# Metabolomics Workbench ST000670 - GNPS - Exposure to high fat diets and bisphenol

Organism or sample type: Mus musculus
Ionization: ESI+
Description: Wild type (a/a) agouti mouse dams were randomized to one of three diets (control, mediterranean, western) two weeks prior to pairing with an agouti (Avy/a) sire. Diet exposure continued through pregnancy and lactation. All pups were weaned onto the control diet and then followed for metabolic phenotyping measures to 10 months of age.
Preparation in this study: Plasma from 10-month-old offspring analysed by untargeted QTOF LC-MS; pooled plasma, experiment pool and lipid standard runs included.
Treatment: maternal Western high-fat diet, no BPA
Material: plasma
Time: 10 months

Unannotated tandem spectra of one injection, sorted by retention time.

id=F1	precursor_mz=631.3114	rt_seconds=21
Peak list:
217.0939 (int. 1000)
433.1790 (int. 852)
173.0699 (int. 634)
155.0602 (int. 596)
389.1564 (int. 420)
299.1195 (int. 415)
477.2031 (int. 290)
605.2420 (int. 220)
345.1329 (int. 214)
513.1785 (int. 163)
261.1179 (int. 163)
613.1976 (int. 151)
198.0835 (int. 144)
614.1909 (int. 143)

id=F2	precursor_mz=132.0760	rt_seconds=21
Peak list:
90.0499 (int. 1000)
86.0924 (int. 909)
69.0672 (int. 169)
114.0625 (int. 163)
86.1045 (int. 142)
87.0474 (int. 95)
114.0753 (int. 27)
86.0541 (int. 24)

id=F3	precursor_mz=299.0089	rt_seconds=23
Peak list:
135.0020 (int. 1000)
299.0064 (int. 302)
116.8915 (int. 128)
166.9493 (int. 83)
130.9404 (int. 82)
216.9285 (int. 69)
217.0068 (int. 64)
112.8960 (int. 53)
118.8882 (int. 49)
232.1523 (int. 49)
135.0803 (int. 48)
201.0733 (int. 47)
187.0023 (int. 42)
217.0819 (int. 34)

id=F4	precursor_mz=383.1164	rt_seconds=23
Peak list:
136.9397 (int. 1000)
300.9459 (int. 802)
218.9426 (int. 604)
284.9717 (int. 483)
202.9685 (int. 338)
120.9657 (int. 92)
112.8954 (int. 21)
284.8037 (int. 14)
262.9894 (int. 11)

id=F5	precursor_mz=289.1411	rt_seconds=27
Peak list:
289.1409 (int. 1000)
188.0681 (int. 167)
207.0487 (int. 160)
203.0488 (int. 137)
207.0142 (int. 97)
176.0697 (int. 84)
244.1292 (int. 83)
160.0756 (int. 67)
130.0693 (int. 64)
244.1938 (int. 55)
226.1776 (int. 48)
142.0681 (int. 38)
179.0776 (int. 38)
244.7930 (int. 33)

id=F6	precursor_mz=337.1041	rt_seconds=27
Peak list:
337.1053 (int. 1000)
218.9418 (int. 538)
136.9392 (int. 315)
316.9187 (int. 252)
234.9176 (int. 152)
176.8739 (int. 115)
317.1385 (int. 106)
256.9850 (int. 73)
317.1172 (int. 70)
300.9424 (int. 67)
317.0726 (int. 59)
178.8726 (int. 47)
144.9299 (int. 45)
317.0544 (int. 41)

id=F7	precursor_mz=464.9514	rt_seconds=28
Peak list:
433.2067 (int. 1000)
450.2336 (int. 239)
155.0694 (int. 170)
300.9448 (int. 149)
136.9392 (int. 125)
464.9506 (int. 76)
389.1783 (int. 75)
428.9365 (int. 58)
284.9708 (int. 56)
217.1043 (int. 44)
173.0792 (int. 37)
218.9438 (int. 36)
450.1600 (int. 36)
337.1055 (int. 31)

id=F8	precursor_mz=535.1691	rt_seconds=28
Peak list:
535.1705 (int. 1000)
509.0072 (int. 763)
471.1590 (int. 647)
187.0988 (int. 104)
509.0834 (int. 99)
189.0960 (int. 90)
397.0420 (int. 87)
258.9316 (int. 70)
509.1663 (int. 67)
395.0422 (int. 67)
399.0432 (int. 64)
160.8997 (int. 61)
287.0653 (int. 54)
207.0460 (int. 52)

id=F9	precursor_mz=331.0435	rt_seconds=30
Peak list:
331.0443 (int. 1000)
319.0947 (int. 691)
287.0540 (int. 293)
305.0631 (int. 284)
243.0661 (int. 283)
277.0815 (int. 233)
225.0534 (int. 106)
269.0428 (int. 98)
166.9498 (int. 90)
261.0766 (int. 80)
172.0282 (int. 78)
277.1158 (int. 76)
199.0752 (int. 59)
318.9225 (int. 58)

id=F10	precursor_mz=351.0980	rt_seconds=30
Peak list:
347.1808 (int. 1000)
351.0982 (int. 729)
347.0254 (int. 531)
268.9969 (int. 491)
331.0449 (int. 412)
331.2068 (int. 335)
287.0604 (int. 203)
186.9934 (int. 199)
331.1266 (int. 166)
104.9914 (int. 156)
243.0651 (int. 151)
303.0349 (int. 145)
305.0819 (int. 100)
347.2272 (int. 96)

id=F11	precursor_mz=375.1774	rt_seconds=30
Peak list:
375.1783 (int. 1000)
277.0830 (int. 328)
351.1010 (int. 132)
136.9387 (int. 110)
351.1900 (int. 90)
351.1609 (int. 89)
292.8753 (int. 78)
347.1837 (int. 75)
347.0216 (int. 70)
112.8950 (int. 64)
268.9966 (int. 54)
276.8991 (int. 49)
186.9930 (int. 36)
277.1127 (int. 35)

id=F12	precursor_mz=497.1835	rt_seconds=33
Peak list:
415.2114 (int. 1000)
437.1926 (int. 577)
135.0796 (int. 180)
119.0850 (int. 148)
432.2354 (int. 125)
281.1392 (int. 90)
479.1628 (int. 71)
136.9404 (int. 51)
462.3293 (int. 42)
480.3169 (int. 36)
438.1942 (int. 31)
316.9219 (int. 29)
387.1803 (int. 26)
218.9421 (int. 25)

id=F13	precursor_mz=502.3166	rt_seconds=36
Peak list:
502.3154 (int. 1000)
88.1132 (int. 558)
473.2638 (int. 135)
415.2105 (int. 32)
88.0761 (int. 24)
119.0849 (int. 13)
460.2796 (int. 6)

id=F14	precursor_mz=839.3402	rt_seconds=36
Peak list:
453.1680 (int. 1000)
425.1362 (int. 211)
839.3387 (int. 108)
502.3155 (int. 82)

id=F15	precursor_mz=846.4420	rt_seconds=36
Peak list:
415.2105 (int. 1000)
432.2370 (int. 417)
846.4406 (int. 245)
119.0856 (int. 122)
281.1388 (int. 102)
135.0805 (int. 44)
397.2011 (int. 25)
295.1173 (int. 24)
413.8873 (int. 17)
453.1664 (int. 17)

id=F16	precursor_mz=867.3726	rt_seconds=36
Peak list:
453.1664 (int. 1000)
454.5547 (int. 317)
454.0647 (int. 250)
454.7222 (int. 241)
454.8808 (int. 225)
867.3676 (int. 205)
455.0570 (int. 135)
454.4104 (int. 124)
454.3809 (int. 108)
454.2452 (int. 94)
451.7227 (int. 59)
454.2910 (int. 25)
455.1960 (int. 17)
455.3804 (int. 16)

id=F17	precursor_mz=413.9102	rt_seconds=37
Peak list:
397.2037 (int. 1000)
397.2696 (int. 181)
397.2287 (int. 121)
119.0858 (int. 99)
354.0285 (int. 91)
397.2513 (int. 24)
209.0759 (int. 18)
135.0828 (int. 14)

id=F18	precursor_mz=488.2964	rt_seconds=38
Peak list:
456.1691 (int. 1000)
462.2732 (int. 561)
488.3009 (int. 467)
417.2133 (int. 370)
74.0977 (int. 233)
416.2177 (int. 92)
119.0868 (int. 83)
283.1462 (int. 44)
417.2481 (int. 33)
415.2083 (int. 33)
120.0877 (int. 25)
471.3591 (int. 24)
415.2329 (int. 22)
135.0804 (int. 16)

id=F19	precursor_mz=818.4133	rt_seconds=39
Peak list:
415.2095 (int. 1000)
453.1669 (int. 659)
432.2360 (int. 571)
818.4124 (int. 237)
600.4252 (int. 224)
119.0846 (int. 163)
387.1830 (int. 158)
404.2074 (int. 84)
551.1473 (int. 82)
516.3284 (int. 75)
514.3112 (int. 73)
551.3135 (int. 69)
437.1957 (int. 64)
281.1385 (int. 60)

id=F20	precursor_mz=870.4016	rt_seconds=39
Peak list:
455.1687 (int. 1000)
456.1714 (int. 751)
454.1706 (int. 361)
453.1666 (int. 171)
437.1915 (int. 44)

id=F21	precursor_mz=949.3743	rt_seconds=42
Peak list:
453.1671 (int. 1000)
535.1680 (int. 142)
949.3720 (int. 113)
889.3509 (int. 51)
475.1498 (int. 25)
867.3694 (int. 22)
437.1931 (int. 13)

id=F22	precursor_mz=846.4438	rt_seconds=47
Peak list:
415.2110 (int. 1000)
432.2379 (int. 265)
846.4415 (int. 111)
119.0855 (int. 87)
281.1379 (int. 59)
135.0798 (int. 23)
397.1995 (int. 13)
295.1171 (int. 12)

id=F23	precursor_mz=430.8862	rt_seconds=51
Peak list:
313.1191 (int. 1000)
369.1823 (int. 928)
430.8881 (int. 800)
208.9535 (int. 255)
320.9202 (int. 244)
98.9842 (int. 156)
318.9218 (int. 149)
257.0564 (int. 130)
386.2084 (int. 103)
210.9493 (int. 94)
133.0646 (int. 67)
175.0151 (int. 57)
414.1901 (int. 54)
251.1278 (int. 47)

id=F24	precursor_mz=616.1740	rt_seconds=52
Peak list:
616.1755 (int. 1000)
453.1668 (int. 398)
557.1616 (int. 130)
498.1526 (int. 17)
451.7248 (int. 6)

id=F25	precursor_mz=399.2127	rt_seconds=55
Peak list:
343.1301 (int. 1000)
287.0678 (int. 242)
119.0848 (int. 212)
397.2325 (int. 157)
397.3096 (int. 118)
397.2039 (int. 114)
227.0473 (int. 112)
235.1497 (int. 73)
356.9772 (int. 55)
175.0146 (int. 52)
283.1109 (int. 45)
83.0489 (int. 42)
292.9874 (int. 39)
338.9707 (int. 34)

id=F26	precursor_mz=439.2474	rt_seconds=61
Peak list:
407.1831 (int. 1000)
119.0848 (int. 455)
407.1390 (int. 443)
439.2509 (int. 264)
261.1117 (int. 148)
133.0630 (int. 77)
407.2823 (int. 22)
88.1121 (int. 21)
305.1742 (int. 19)
250.9786 (int. 17)
422.3564 (int. 15)
292.9938 (int. 15)
177.0887 (int. 14)
263.1247 (int. 14)

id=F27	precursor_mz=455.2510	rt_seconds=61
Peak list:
455.2535 (int. 1000)
439.2003 (int. 591)
59.0621 (int. 523)
407.1825 (int. 212)
439.1514 (int. 208)
261.1116 (int. 151)
439.1701 (int. 107)
439.3084 (int. 72)
438.3420 (int. 60)
439.3717 (int. 54)
305.1798 (int. 53)
439.2462 (int. 51)
439.1289 (int. 45)
407.1314 (int. 44)

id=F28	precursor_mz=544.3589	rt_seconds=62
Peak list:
544.3574 (int. 1000)
455.1658 (int. 333)
88.1129 (int. 215)
272.2574 (int. 198)
273.2614 (int. 177)
455.2501 (int. 112)
526.8778 (int. 60)
184.0728 (int. 58)
527.1849 (int. 36)
439.2534 (int. 32)
119.0844 (int. 27)
454.1041 (int. 22)
439.2010 (int. 22)
502.1349 (int. 21)

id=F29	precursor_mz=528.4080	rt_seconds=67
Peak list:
494.3241 (int. 1000)
184.0727 (int. 533)
528.4092 (int. 283)
476.3141 (int. 128)
511.3844 (int. 84)
371.2280 (int. 59)
133.0856 (int. 30)
124.9991 (int. 26)
311.2598 (int. 26)
229.2142 (int. 14)
177.1176 (int. 12)
258.1084 (int. 11)
492.7425 (int. 11)
273.2399 (int. 11)

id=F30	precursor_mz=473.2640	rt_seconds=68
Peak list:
473.2613 (int. 1000)
59.0619 (int. 396)
440.3565 (int. 195)
398.3264 (int. 157)
398.2035 (int. 154)
423.3239 (int. 149)
283.1754 (int. 85)
440.2709 (int. 71)
339.2374 (int. 44)
440.3322 (int. 36)
177.1117 (int. 32)
440.2550 (int. 21)
440.2969 (int. 21)
391.1866 (int. 20)

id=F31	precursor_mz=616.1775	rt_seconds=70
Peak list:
616.1735 (int. 1000)
606.2924 (int. 636)
547.2172 (int. 216)
590.3167 (int. 117)
557.1598 (int. 89)
531.2437 (int. 53)
582.2977 (int. 21)
606.4457 (int. 17)
614.2125 (int. 14)
498.1475 (int. 14)
598.1448 (int. 12)
385.2729 (int. 11)
558.2860 (int. 10)
543.1432 (int. 8)

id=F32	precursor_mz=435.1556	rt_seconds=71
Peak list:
301.1405 (int. 1000)
435.1555 (int. 947)
274.2726 (int. 672)
256.2628 (int. 117)
284.2945 (int. 66)
300.9946 (int. 51)
198.9877 (int. 41)
135.0802 (int. 34)
274.2940 (int. 32)
119.0826 (int. 32)

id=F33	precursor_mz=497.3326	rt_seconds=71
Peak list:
497.3291 (int. 1000)
435.1596 (int. 442)
274.2747 (int. 211)
184.0733 (int. 159)
185.0753 (int. 103)
301.1438 (int. 88)
186.0770 (int. 88)
479.3410 (int. 48)
352.1669 (int. 42)
127.0074 (int. 28)
435.1848 (int. 23)
418.2178 (int. 23)
124.9996 (int. 19)
187.0866 (int. 15)

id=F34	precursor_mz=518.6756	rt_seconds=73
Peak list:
482.3219 (int. 1000)
184.0723 (int. 852)
448.3416 (int. 208)
500.3107 (int. 96)
464.3115 (int. 88)
104.1064 (int. 76)
516.3167 (int. 62)
459.2426 (int. 61)
299.2565 (int. 51)
494.3169 (int. 40)
124.9992 (int. 37)
482.4153 (int. 36)
483.2443 (int. 31)
283.1718 (int. 26)

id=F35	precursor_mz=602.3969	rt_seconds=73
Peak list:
544.3401 (int. 1000)
184.0727 (int. 364)
518.3221 (int. 161)
602.3918 (int. 91)
482.3218 (int. 55)
526.3294 (int. 36)
500.3119 (int. 17)
104.1068 (int. 11)

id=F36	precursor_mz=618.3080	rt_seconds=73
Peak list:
544.3381 (int. 1000)
618.3053 (int. 670)
184.0724 (int. 288)
558.2832 (int. 83)
602.3911 (int. 76)
518.3194 (int. 70)
602.3211 (int. 58)
526.3249 (int. 55)
502.2615 (int. 45)
499.2169 (int. 38)
482.3227 (int. 31)
542.6248 (int. 22)
104.1068 (int. 21)
473.1965 (int. 15)

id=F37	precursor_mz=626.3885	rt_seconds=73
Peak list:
568.3381 (int. 1000)
618.3083 (int. 566)
544.3369 (int. 311)
184.0722 (int. 236)
618.1854 (int. 94)
626.3915 (int. 78)
337.2071 (int. 50)
550.3273 (int. 41)
502.2588 (int. 41)
558.2792 (int. 36)
559.1744 (int. 36)
473.1969 (int. 34)
104.1080 (int. 30)
602.3928 (int. 28)

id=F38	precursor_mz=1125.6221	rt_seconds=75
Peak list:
1125.6263 (int. 1000)
1109.6492 (int. 555)
582.2929 (int. 210)
566.3206 (int. 93)
606.2938 (int. 41)
558.2930 (int. 33)
1087.6602 (int. 30)
523.2187 (int. 24)
590.3199 (int. 22)
507.2469 (int. 17)
542.3219 (int. 17)
1109.4885 (int. 13)
1110.6536 (int. 12)
1074.6536 (int. 10)

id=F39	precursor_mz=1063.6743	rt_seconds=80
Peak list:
1063.6650 (int. 1000)
544.3382 (int. 141)
520.3383 (int. 135)
184.0726 (int. 24)
1060.2511 (int. 18)
623.4371 (int. 10)
502.3281 (int. 10)
647.4366 (int. 10)
526.3279 (int. 9)

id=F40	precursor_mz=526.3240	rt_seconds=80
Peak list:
385.2724 (int. 1000)
508.2806 (int. 329)
467.2715 (int. 61)
354.2776 (int. 59)
311.2357 (int. 30)
62.0612 (int. 21)
131.0846 (int. 19)
216.0615 (int. 17)
524.6097 (int. 16)
145.0996 (int. 15)
198.0511 (int. 15)
157.0981 (int. 14)
465.2399 (int. 14)

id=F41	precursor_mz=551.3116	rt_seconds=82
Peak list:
184.0726 (int. 1000)
526.3264 (int. 350)
544.3382 (int. 337)
551.3110 (int. 300)
124.9989 (int. 121)
104.1066 (int. 118)
502.3255 (int. 100)
473.1954 (int. 60)
479.1842 (int. 51)
343.1908 (int. 42)
497.1940 (int. 39)
240.0972 (int. 36)
337.2038 (int. 31)
492.2740 (int. 31)

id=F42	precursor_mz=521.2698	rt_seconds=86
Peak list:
184.0728 (int. 1000)
503.3312 (int. 416)
185.0757 (int. 250)
104.1076 (int. 178)
124.9993 (int. 54)
519.6722 (int. 49)
105.1105 (int. 48)
338.2755 (int. 33)
86.0972 (int. 31)
258.1090 (int. 19)
444.2573 (int. 19)
502.3273 (int. 13)

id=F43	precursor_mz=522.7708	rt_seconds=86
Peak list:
184.0722 (int. 1000)
185.0753 (int. 361)
504.3341 (int. 305)
104.1066 (int. 192)
186.0764 (int. 189)
503.3294 (int. 127)
124.9988 (int. 86)
105.1101 (int. 49)
505.3338 (int. 36)
86.0965 (int. 31)
520.6713 (int. 28)
338.2756 (int. 27)
502.3331 (int. 20)
339.2764 (int. 20)

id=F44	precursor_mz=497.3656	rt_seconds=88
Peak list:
184.0731 (int. 1000)
185.0759 (int. 300)
479.3314 (int. 67)
124.9994 (int. 39)
86.0972 (int. 17)

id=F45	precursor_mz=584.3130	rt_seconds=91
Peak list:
584.3085 (int. 1000)
544.3387 (int. 820)
184.0724 (int. 309)
525.2350 (int. 169)
497.3402 (int. 133)
526.3243 (int. 88)
496.3388 (int. 42)
104.1071 (int. 29)
485.2513 (int. 18)
185.0756 (int. 13)
421.2302 (int. 10)
125.0014 (int. 9)
162.9545 (int. 9)
518.3244 (int. 9)

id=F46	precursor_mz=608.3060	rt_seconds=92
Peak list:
608.3089 (int. 1000)
592.3334 (int. 942)
533.2640 (int. 516)
549.2373 (int. 249)
409.2674 (int. 67)
387.2886 (int. 58)
146.9814 (int. 28)
162.9526 (int. 23)
104.1065 (int. 21)
521.3472 (int. 18)
591.4631 (int. 16)
489.2270 (int. 16)
573.4507 (int. 14)
584.3075 (int. 14)

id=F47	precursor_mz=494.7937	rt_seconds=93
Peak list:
478.3271 (int. 1000)
337.2713 (int. 212)
400.3402 (int. 210)
313.2751 (int. 146)
184.0733 (int. 83)
419.2510 (int. 68)
460.2875 (int. 57)
461.1952 (int. 38)
405.1134 (int. 36)
454.2945 (int. 36)
163.0156 (int. 26)
306.2761 (int. 25)
377.0918 (int. 17)
476.8115 (int. 15)

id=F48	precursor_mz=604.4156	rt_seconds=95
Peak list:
600.4649 (int. 1000)
415.2529 (int. 270)
546.3538 (int. 228)
459.2479 (int. 49)
518.3179 (int. 41)
583.4409 (int. 26)
184.0727 (int. 25)
177.1099 (int. 25)
133.0851 (int. 21)
437.2057 (int. 18)
600.3286 (int. 15)
371.2278 (int. 15)
221.1384 (int. 14)
327.2009 (int. 14)

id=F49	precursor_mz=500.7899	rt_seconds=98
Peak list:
184.0724 (int. 1000)
186.0768 (int. 830)
481.3334 (int. 775)
185.0749 (int. 560)
187.0817 (int. 238)
124.9990 (int. 136)
479.3325 (int. 134)
314.2850 (int. 121)
315.2765 (int. 102)
497.3465 (int. 100)
421.2598 (int. 87)
316.2773 (int. 83)
497.7488 (int. 71)
422.2735 (int. 66)

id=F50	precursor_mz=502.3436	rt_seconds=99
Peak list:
502.3460 (int. 1000)
499.3479 (int. 918)
443.2728 (int. 325)
500.3459 (int. 169)
481.3340 (int. 84)
361.2719 (int. 59)
186.0786 (int. 57)
399.2468 (int. 41)
313.2693 (int. 41)
104.1076 (int. 37)
184.0733 (int. 31)
185.0755 (int. 29)
479.3275 (int. 27)
443.3139 (int. 26)

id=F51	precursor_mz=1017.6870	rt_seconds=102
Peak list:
1017.6828 (int. 1000)
522.3545 (int. 123)
496.3390 (int. 120)
184.0729 (int. 23)
1014.4195 (int. 14)
625.4545 (int. 9)
478.3279 (int. 8)
504.3435 (int. 7)
599.4379 (int. 6)

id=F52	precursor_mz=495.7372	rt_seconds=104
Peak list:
184.0730 (int. 1000)
478.3284 (int. 445)
104.1075 (int. 221)
313.2728 (int. 70)
124.9994 (int. 57)
86.0973 (int. 38)
258.1092 (int. 27)
419.2548 (int. 25)
469.3905 (int. 13)
60.0824 (int. 12)

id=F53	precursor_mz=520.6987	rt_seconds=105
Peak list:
498.3438 (int. 1000)
184.0723 (int. 969)
496.3375 (int. 226)
518.3208 (int. 183)
502.3291 (int. 182)
104.1070 (int. 152)
461.2529 (int. 148)
480.3355 (int. 114)
185.0756 (int. 103)
485.2639 (int. 85)
459.2439 (int. 80)
124.9989 (int. 60)
186.0774 (int. 59)
497.3441 (int. 55)

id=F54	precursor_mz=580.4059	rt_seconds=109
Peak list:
522.3561 (int. 1000)
184.0727 (int. 125)
572.3712 (int. 114)
580.4062 (int. 86)
504.3444 (int. 52)
104.1070 (int. 18)

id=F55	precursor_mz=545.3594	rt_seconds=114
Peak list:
486.2676 (int. 1000)
485.2639 (int. 379)
104.1071 (int. 83)
340.2922 (int. 53)
146.9809 (int. 50)
339.2894 (int. 41)
543.6025 (int. 21)
105.1103 (int. 21)
184.0729 (int. 21)

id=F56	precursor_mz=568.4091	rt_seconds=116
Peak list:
510.3549 (int. 1000)
549.3746 (int. 212)
184.0728 (int. 160)
568.4084 (int. 96)
492.3432 (int. 54)
549.3117 (int. 41)
104.1074 (int. 17)
531.3613 (int. 17)
509.2619 (int. 14)

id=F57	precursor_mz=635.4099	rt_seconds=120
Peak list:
635.4110 (int. 1000)
473.2612 (int. 529)
532.3348 (int. 413)
327.2877 (int. 58)
532.3860 (int. 41)
548.3710 (int. 32)
429.2327 (int. 16)
146.9806 (int. 15)
633.3793 (int. 8)
184.0711 (int. 8)
573.1774 (int. 5)

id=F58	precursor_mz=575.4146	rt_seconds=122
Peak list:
575.4122 (int. 1000)
184.0732 (int. 260)
510.3548 (int. 110)
492.3436 (int. 63)
327.2887 (int. 29)
124.9997 (int. 26)
433.2677 (int. 9)

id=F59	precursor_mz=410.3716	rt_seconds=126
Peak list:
410.3738 (int. 1000)
59.0621 (int. 671)
369.2038 (int. 151)
352.3208 (int. 63)
393.3222 (int. 55)
374.3189 (int. 49)
151.0738 (int. 47)
184.0824 (int. 34)
192.1078 (int. 33)
393.2893 (int. 33)
149.0214 (int. 31)
180.1107 (int. 30)
231.1557 (int. 28)
178.0938 (int. 28)

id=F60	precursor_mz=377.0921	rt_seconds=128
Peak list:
377.0925 (int. 1000)
292.9849 (int. 358)
321.0266 (int. 278)
147.0204 (int. 251)
195.1223 (int. 80)
241.0626 (int. 74)
98.9764 (int. 67)
147.0365 (int. 54)
149.0233 (int. 51)
165.0300 (int. 49)
89.0637 (int. 47)
57.0749 (int. 42)
335.0396 (int. 41)
331.2123 (int. 41)

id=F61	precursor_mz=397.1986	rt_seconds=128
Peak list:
377.0915 (int. 1000)
377.2639 (int. 930)
119.0845 (int. 793)
352.3214 (int. 768)
397.1996 (int. 624)
321.0288 (int. 552)
335.2949 (int. 404)
377.2822 (int. 303)
147.0202 (int. 195)
292.9842 (int. 182)
332.2197 (int. 157)
195.1216 (int. 133)
331.2184 (int. 132)
254.9876 (int. 131)

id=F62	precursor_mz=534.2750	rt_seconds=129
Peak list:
433.1545 (int. 1000)
534.2746 (int. 511)
377.0911 (int. 362)
321.0286 (int. 160)
489.2173 (int. 131)
244.9966 (int. 40)
147.0201 (int. 22)
478.2119 (int. 21)
165.0296 (int. 15)
489.3647 (int. 15)
335.1762 (int. 13)
437.1530 (int. 11)
475.2670 (int. 11)
438.3760 (int. 11)

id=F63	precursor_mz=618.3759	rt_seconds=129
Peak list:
618.3779 (int. 1000)
88.1131 (int. 268)
433.1529 (int. 144)
534.2752 (int. 54)
377.0900 (int. 33)
531.2744 (int. 31)
321.0270 (int. 16)
489.2149 (int. 11)
119.0863 (int. 11)
244.9982 (int. 8)
88.0764 (int. 8)
616.3911 (int. 7)
397.2028 (int. 6)
263.1281 (int. 5)

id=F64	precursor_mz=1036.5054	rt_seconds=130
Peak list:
531.2748 (int. 1000)
548.3011 (int. 464)
1036.5099 (int. 331)
760.5777 (int. 131)
397.2012 (int. 54)
119.0858 (int. 32)
411.1801 (int. 26)
547.3332 (int. 24)
307.1176 (int. 18)
547.2690 (int. 15)
263.1279 (int. 15)
489.2149 (int. 12)

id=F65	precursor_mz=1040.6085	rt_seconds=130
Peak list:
510.3556 (int. 1000)
531.2750 (int. 615)
1036.5071 (int. 167)
553.2575 (int. 163)
548.3018 (int. 157)
397.2031 (int. 53)
509.3794 (int. 49)
508.3740 (int. 38)
492.3464 (int. 21)
411.1793 (int. 18)
307.1169 (int. 17)
263.1274 (int. 17)
184.0737 (int. 14)
489.2107 (int. 11)

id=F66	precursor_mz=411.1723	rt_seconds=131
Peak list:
195.1215 (int. 1000)
377.3260 (int. 779)
394.3527 (int. 367)
133.0644 (int. 89)
133.0849 (int. 70)
177.1107 (int. 66)
346.1909 (int. 40)
151.0963 (int. 38)
195.1436 (int. 24)
328.1829 (int. 21)
351.2231 (int. 11)
327.0745 (int. 11)
313.2113 (int. 10)

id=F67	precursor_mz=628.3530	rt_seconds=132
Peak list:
553.2548 (int. 1000)
415.2531 (int. 160)
546.3503 (int. 78)
628.3520 (int. 71)
133.0848 (int. 35)
487.2770 (int. 27)
419.1812 (int. 26)
177.1110 (int. 26)
512.1979 (int. 16)
551.4928 (int. 12)
89.0604 (int. 11)

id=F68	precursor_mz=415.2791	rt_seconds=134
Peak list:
399.3070 (int. 1000)
415.2798 (int. 276)
331.2149 (int. 159)
313.2037 (int. 125)
295.1929 (int. 35)
373.2269 (int. 30)
355.2210 (int. 22)
349.2269 (int. 15)
398.0307 (int. 12)
373.2617 (int. 11)
333.2463 (int. 11)

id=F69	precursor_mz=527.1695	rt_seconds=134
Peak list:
399.3059 (int. 1000)
527.1702 (int. 777)
331.2134 (int. 629)
415.2827 (int. 595)
184.0716 (int. 540)
313.2026 (int. 409)
186.0767 (int. 344)
185.0753 (int. 293)
510.1826 (int. 155)
373.2593 (int. 92)
457.1465 (int. 82)
355.2191 (int. 71)
187.0795 (int. 69)
127.0095 (int. 51)

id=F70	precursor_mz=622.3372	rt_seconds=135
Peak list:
547.3544 (int. 1000)
622.3372 (int. 880)
488.2805 (int. 463)
342.3070 (int. 231)
562.3141 (int. 82)
146.9814 (int. 71)
487.2786 (int. 67)
506.2903 (int. 62)
341.3039 (int. 46)
477.2259 (int. 37)
546.3494 (int. 36)
547.2682 (int. 30)
503.2464 (int. 30)
184.0725 (int. 30)

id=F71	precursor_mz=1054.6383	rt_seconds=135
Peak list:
524.3705 (int. 1000)
716.5494 (int. 217)
1054.6333 (int. 180)
184.0719 (int. 75)
503.3052 (int. 41)
506.3608 (int. 16)
546.3505 (int. 14)

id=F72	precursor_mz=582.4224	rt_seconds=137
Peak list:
524.3704 (int. 1000)
184.0727 (int. 377)
569.2295 (int. 159)
562.3262 (int. 138)
582.4243 (int. 109)
503.2523 (int. 45)
506.3574 (int. 28)
569.4170 (int. 26)
548.3588 (int. 14)
531.2693 (int. 11)

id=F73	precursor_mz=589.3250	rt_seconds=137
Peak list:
589.3258 (int. 1000)
524.3712 (int. 664)
184.0724 (int. 222)
59.0623 (int. 179)
582.4236 (int. 66)
569.2263 (int. 50)
562.3246 (int. 47)
506.3562 (int. 32)
531.2767 (int. 13)
587.4365 (int. 13)
503.2495 (int. 10)
569.4266 (int. 10)
522.6967 (int. 9)
547.3629 (int. 8)

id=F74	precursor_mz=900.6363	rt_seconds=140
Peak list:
546.3522 (int. 1000)
584.4730 (int. 463)
840.5404 (int. 212)
371.2261 (int. 161)
644.3196 (int. 90)
487.2775 (int. 51)
526.3797 (int. 44)
737.4390 (int. 31)
567.4476 (int. 20)
900.6286 (int. 20)
133.0849 (int. 14)
177.1111 (int. 13)
541.2241 (int. 12)
327.2000 (int. 11)

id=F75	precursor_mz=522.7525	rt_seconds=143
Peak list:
184.0726 (int. 1000)
504.3444 (int. 212)
104.1070 (int. 156)
125.0000 (int. 65)
506.3959 (int. 45)
504.3629 (int. 45)
185.0733 (int. 14)
86.1002 (int. 12)

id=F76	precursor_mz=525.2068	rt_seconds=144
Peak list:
184.0726 (int. 1000)
507.3625 (int. 686)
185.0753 (int. 338)
104.1074 (int. 231)
124.9994 (int. 91)
342.3076 (int. 78)
105.1104 (int. 74)
523.6955 (int. 69)
506.3582 (int. 66)
86.0973 (int. 49)
258.1091 (int. 37)
341.3040 (int. 35)
448.2890 (int. 34)
166.0618 (int. 18)

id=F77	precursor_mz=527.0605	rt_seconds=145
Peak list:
184.0727 (int. 1000)
185.0757 (int. 424)
525.3739 (int. 310)
186.0763 (int. 240)
507.3618 (int. 204)
509.3690 (int. 180)
508.3644 (int. 137)
104.1067 (int. 111)
124.9994 (int. 110)
342.3084 (int. 74)
105.1099 (int. 50)
187.0799 (int. 35)
448.2910 (int. 31)
341.3049 (int. 28)

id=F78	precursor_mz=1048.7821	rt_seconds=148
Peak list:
524.3705 (int. 1000)
525.3740 (int. 897)
1045.3706 (int. 148)
628.4735 (int. 105)
184.0729 (int. 101)
506.3597 (int. 91)
627.4700 (int. 77)
507.3636 (int. 76)

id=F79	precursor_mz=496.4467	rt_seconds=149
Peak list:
283.1750 (int. 1000)
479.3931 (int. 239)
133.0853 (int. 194)
177.1104 (int. 122)
89.0603 (int. 106)
184.0723 (int. 96)
478.3286 (int. 30)
239.1474 (int. 28)
195.1221 (int. 24)
104.1071 (int. 16)
221.1370 (int. 11)

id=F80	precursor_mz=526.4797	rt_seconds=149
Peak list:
184.0732 (int. 1000)
508.3660 (int. 619)
185.0760 (int. 423)
186.0772 (int. 287)
104.1076 (int. 230)
105.1104 (int. 82)
524.6969 (int. 61)
124.9995 (int. 52)
343.3107 (int. 50)
86.0969 (int. 36)
449.2924 (int. 27)

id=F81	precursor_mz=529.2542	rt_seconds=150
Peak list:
526.3770 (int. 1000)
184.0727 (int. 347)
508.3654 (int. 203)
185.0764 (int. 164)
186.0768 (int. 130)
470.3022 (int. 48)
343.3099 (int. 26)
124.9992 (int. 24)
449.2912 (int. 18)
506.3496 (int. 13)
341.3100 (int. 12)
342.3066 (int. 11)
259.1147 (int. 10)

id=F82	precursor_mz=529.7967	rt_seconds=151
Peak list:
471.3051 (int. 1000)
470.3015 (int. 255)
526.3749 (int. 165)
427.2801 (int. 138)
341.3039 (int. 136)
104.1062 (int. 94)
506.3509 (int. 76)
511.3623 (int. 71)
511.3867 (int. 64)
179.0290 (int. 55)
186.0761 (int. 44)
184.0687 (int. 40)
426.2784 (int. 39)
524.3508 (int. 36)

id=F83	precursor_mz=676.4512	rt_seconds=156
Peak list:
581.2401 (int. 1000)
616.1740 (int. 642)
676.4528 (int. 529)
525.1770 (int. 505)
637.3019 (int. 383)
393.0851 (int. 160)
337.0236 (int. 134)
184.0720 (int. 120)
469.1158 (int. 109)
617.1766 (int. 28)
557.1574 (int. 23)
239.0452 (int. 15)
638.3118 (int. 14)
579.3859 (int. 12)

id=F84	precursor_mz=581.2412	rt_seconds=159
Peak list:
581.2418 (int. 1000)
531.2729 (int. 210)
525.1782 (int. 162)
576.3315 (int. 93)
337.0229 (int. 60)
393.0869 (int. 42)
263.1281 (int. 31)
576.4084 (int. 31)
469.1183 (int. 27)
397.2014 (int. 20)
184.0722 (int. 14)
531.3118 (int. 14)
411.1765 (int. 11)
239.0478 (int. 9)

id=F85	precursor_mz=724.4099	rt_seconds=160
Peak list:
724.4091 (int. 1000)
88.1133 (int. 217)
682.3613 (int. 145)
637.3036 (int. 70)
581.2415 (int. 54)
525.1818 (int. 15)
88.0761 (int. 6)
722.0929 (int. 5)

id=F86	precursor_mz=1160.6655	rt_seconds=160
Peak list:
524.3708 (int. 1000)
1160.6666 (int. 170)
738.4153 (int. 103)
637.3044 (int. 36)
581.2407 (int. 20)
506.3593 (int. 14)

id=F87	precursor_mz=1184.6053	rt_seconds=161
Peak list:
531.2737 (int. 1000)
1184.5994 (int. 421)
524.3698 (int. 151)
548.2987 (int. 100)
637.3032 (int. 61)
397.2001 (int. 45)
1160.6698 (int. 30)
119.0850 (int. 22)
654.3295 (int. 22)
411.1798 (int. 22)
547.3557 (int. 21)
546.3523 (int. 15)
307.1169 (int. 15)
263.1273 (int. 13)

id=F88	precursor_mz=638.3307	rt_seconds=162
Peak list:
582.2466 (int. 1000)
526.1840 (int. 222)
581.2418 (int. 137)
538.3856 (int. 85)
525.1797 (int. 72)
337.0240 (int. 59)
393.0866 (int. 51)
394.0898 (int. 40)
470.1199 (int. 30)
338.0273 (int. 26)
621.3089 (int. 24)
184.0728 (int. 18)
469.1169 (int. 18)
636.2714 (int. 16)

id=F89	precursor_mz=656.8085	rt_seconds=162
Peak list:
639.3115 (int. 1000)
637.3049 (int. 412)
583.2486 (int. 381)
640.3135 (int. 241)
582.2454 (int. 234)
638.3071 (int. 203)
581.2415 (int. 161)
526.1829 (int. 89)
527.1860 (int. 84)
584.2494 (int. 65)
654.3307 (int. 51)
525.1790 (int. 48)
337.0228 (int. 35)
393.0864 (int. 26)

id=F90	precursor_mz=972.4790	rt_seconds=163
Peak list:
637.3043 (int. 1000)
654.3325 (int. 299)
972.4847 (int. 192)
581.2430 (int. 125)
638.3113 (int. 112)
655.3358 (int. 29)
582.2449 (int. 16)
639.3082 (int. 14)
525.1800 (int. 13)
656.8117 (int. 13)
659.2879 (int. 10)

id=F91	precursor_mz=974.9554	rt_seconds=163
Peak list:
637.3046 (int. 1000)
659.2863 (int. 490)
974.9597 (int. 209)
581.2409 (int. 170)
638.3082 (int. 152)
654.3314 (int. 141)
972.4811 (int. 119)
639.3101 (int. 63)
660.2892 (int. 41)
972.9821 (int. 38)
640.3126 (int. 31)
655.3342 (int. 26)
582.2436 (int. 23)
525.1793 (int. 19)
